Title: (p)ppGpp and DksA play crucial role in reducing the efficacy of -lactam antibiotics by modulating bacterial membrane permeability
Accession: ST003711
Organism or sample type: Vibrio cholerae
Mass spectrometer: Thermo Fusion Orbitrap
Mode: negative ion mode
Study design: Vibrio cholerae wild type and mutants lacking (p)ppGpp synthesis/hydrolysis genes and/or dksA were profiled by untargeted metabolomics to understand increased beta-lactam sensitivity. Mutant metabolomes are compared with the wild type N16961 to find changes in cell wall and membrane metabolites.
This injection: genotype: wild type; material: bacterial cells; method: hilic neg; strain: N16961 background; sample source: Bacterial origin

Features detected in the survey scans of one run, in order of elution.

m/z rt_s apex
272.187 77 8.4e4
222.023 77 7.4e4
149.061 77 7.3e4
135.045 77 5.8e4
688.492 79 5.1e6
452.278 79 1.5e6
450.263 79 1.1e6
478.294 79 1.1e6
228.161 79 7.6e5
662.477 79 7.2e5
121.029 79 6.6e5
660.461 79 3.2e5
145.050 79 2.6e5
211.010 79 2.3e5
131.071 79 2.0e5
214.145 79 1.2e5
165.056 79 1.1e5
424.247 79 6.9e4
243.160 79 6.6e4
157.087 79 5.8e4
127.040 81 3.1e5
172.098 81 9.4e4
83.050 81 6.5e4
149.028 83 9.5e5
117.056 83 1.3e5
243.172 83 1.1e5
217.003 83 1.1e5
508.655 83 6.0e4
762.425 83 5.9e4
87.009 85 2.9e5
499.650 85 1.0e5
500.658 85 6.2e4
374.222 85 5.7e4
231.950 86 1.3e5
128.959 86 6.5e4
137.024 86 6.3e4
147.066 88 6.5e5
142.975 88 2.9e5
229.989 88 7.3e4
116.928 90 4.5e5
127.001 90 7.0e4
255.822 92 1.9e5
153.868 92 1.8e5
257.819 92 1.8e5
155.866 92 1.0e5
259.816 92 6.2e4
197.808 93 2.8e5
195.811 93 2.3e5
332.697 93 1.6e5
258.764 93 1.4e5
199.805 93 1.4e5
334.694 93 1.1e5
256.767 93 9.5e4
330.700 93 9.1e4
260.762 93 7.9e4
408.627 93 6.6e4
406.630 93 6.3e4
316.723 93 6.1e4
482.559 93 6.1e4
480.562 93 5.8e4
336.692 93 5.5e4
134.895 95 1.9e6
136.892 95 5.8e5
277.060 95 2.5e5
160.842 95 2.3e5
162.839 95 2.2e5
135.895 95 2.1e5
92.928 95 1.8e5
94.925 95 1.2e5
162.842 95 1.1e5
194.906 95 1.1e5
132.900 95 1.0e5
115.921 95 9.5e4
182.834 95 9.2e4
184.831 95 8.3e4
220.971 95 8.0e4
293.055 95 7.8e4
309.084 97 1.8e6
108.902 97 8.6e5
110.899 97 6.0e5
345.061 97 5.2e5
161.009 97 5.9e4
158.939 99 1.2e5
112.896 101 1.1e5
111.020 106 5.9e5
165.019 106 6.1e4
410.222 113 1.3e5
70.946 120 3.2e5
837.507 120 7.2e4
140.976 122 3.4e5
142.973 122 3.3e5
72.943 122 2.7e5
195.976 122 1.7e5
87.972 122 1.6e5
838.007 122 1.5e5
478.294 122 1.3e5
193.979 122 1.3e5
836.010 122 1.2e5
123.949 122 1.2e5
125.946 122 1.1e5
